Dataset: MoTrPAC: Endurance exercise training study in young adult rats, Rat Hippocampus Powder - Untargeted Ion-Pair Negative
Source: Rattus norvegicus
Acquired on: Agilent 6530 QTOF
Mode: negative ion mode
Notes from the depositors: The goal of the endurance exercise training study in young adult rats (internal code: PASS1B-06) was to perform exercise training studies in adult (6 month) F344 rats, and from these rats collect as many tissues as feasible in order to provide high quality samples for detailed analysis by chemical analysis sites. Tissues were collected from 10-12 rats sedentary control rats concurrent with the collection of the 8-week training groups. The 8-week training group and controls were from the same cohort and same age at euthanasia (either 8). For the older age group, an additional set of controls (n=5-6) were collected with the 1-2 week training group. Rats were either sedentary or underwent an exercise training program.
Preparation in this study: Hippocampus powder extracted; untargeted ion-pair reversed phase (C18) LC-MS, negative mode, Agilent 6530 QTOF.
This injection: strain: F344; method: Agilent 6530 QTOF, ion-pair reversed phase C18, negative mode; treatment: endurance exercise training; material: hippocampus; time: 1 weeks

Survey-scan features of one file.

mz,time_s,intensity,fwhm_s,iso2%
972.164,939,5.3e3,8,-
279.233,940,6.8e3,6,-
585.352,947,1.3e4,8,-
59.015,948,4.5e3,23,-
1081.718,952,8.2e3,19,14
480.310,957,4.6e4,7,5
565.287,957,1.4e4,7,6
650.265,957,6.6e3,8,9
735.243,957,5.9e3,6,-
820.220,957,4.8e3,7,-
905.196,957,4.3e3,6,-
585.353,960,1.0e5,9,7
582.378,960,6.7e4,9,8
670.330,960,1.9e4,11,8
755.307,960,1.1e4,11,9
667.356,960,6.5e3,10,13
664.381,960,6.3e3,9,13
840.285,961,1.7e4,10,12
925.262,961,1.3e4,11,12
1010.240,961,1.0e4,12,11
1108.716,961,5.3e3,6,31
778.597,962,1.5e4,7,15
1095.217,962,8.5e3,12,13
255.233,963,1.1e5,6,2
511.473,963,2.6e4,6,5
533.455,963,1.9e4,6,7
340.210,963,1.7e4,7,-
337.236,963,1.6e4,7,-
1180.195,963,6.7e3,11,15
419.239,963,6.2e3,8,-
422.214,963,6.1e3,8,-
982.991,970,1.8e4,140,-
331.265,970,1.1e4,6,-
559.471,970,4.4e3,7,-
281.249,971,7.6e4,6,-
366.226,971,1.5e4,7,-
363.252,971,1.5e4,7,-
563.505,971,1.1e4,7,11
585.487,971,1.1e4,6,14
448.229,971,4.9e3,7,-
445.255,972,4.8e3,7,-
983.994,975,4.7e3,140,-
549.293,976,4.3e3,9,-
464.315,977,1.5e4,8,7
996.741,983,7.1e3,60,-
741.809,985,6.8e3,60,-
826.787,986,7.2e3,59,-
470.262,987,7.1e3,8,14
1166.696,987,6.7e3,49,-
124.984,988,9.7e3,140,-
1062.019,992,1.3e4,9,-
1073.010,992,6.6e3,9,-
978.594,993,2.4e4,6,24
915.599,993,1.6e4,6,19
793.537,1011,9.0e3,45,-
283.265,1021,2.3e5,7,2
589.518,1021,4.6e4,7,11
567.536,1021,4.6e4,7,9
368.242,1021,4.0e4,8,4
365.268,1021,4.0e4,9,4
951.897,1021,2.3e4,12,35
447.270,1021,1.3e4,8,-
671.521,1021,1.1e4,7,11
453.219,1021,6.2e3,10,-
532.249,1021,4.7e3,12,-
450.245,1022,1.4e4,9,-
674.496,1022,6.6e3,8,-
649.527,1022,4.3e3,8,33
916.472,1026,1.8e4,10,-
1159.000,1029,4.8e3,12,-
1063.028,1030,4.6e4,10,-
1084.034,1030,1.5e4,10,-
1116.511,1030,9.1e3,10,-
1074.018,1031,1.9e4,10,-
1117.509,1031,8.1e3,11,-
1095.023,1032,7.3e3,10,-
883.620,1033,9.7e3,37,-
729.646,1039,7.7e3,28,-
731.624,1042,3.9e4,42,-
882.618,1042,1.4e4,33,-
811.600,1044,1.0e4,25,-
728.596,1045,1.2e4,27,-
822.610,1045,1.2e4,29,-
792.585,1046,1.5e4,31,-
326.193,1046,1.3e4,140,-
806.622,1047,1.4e4,29,-
868.567,1047,1.4e4,21,-
727.593,1048,2.0e4,25,-
729.596,1048,6.1e3,22,-
808.599,1049,8.6e4,27,31
730.621,1049,6.6e4,41,-
61.989,1049,6.5e4,140,-
667.625,1049,4.4e4,29,22
790.581,1049,3.6e4,29,-
787.609,1049,3.2e4,26,39
727.645,1049,3.1e4,28,-
732.623,1049,1.6e4,41,-
805.631,1049,9.5e3,29,-
804.638,1049,7.5e3,45,-
823.614,1049,7.1e3,26,-
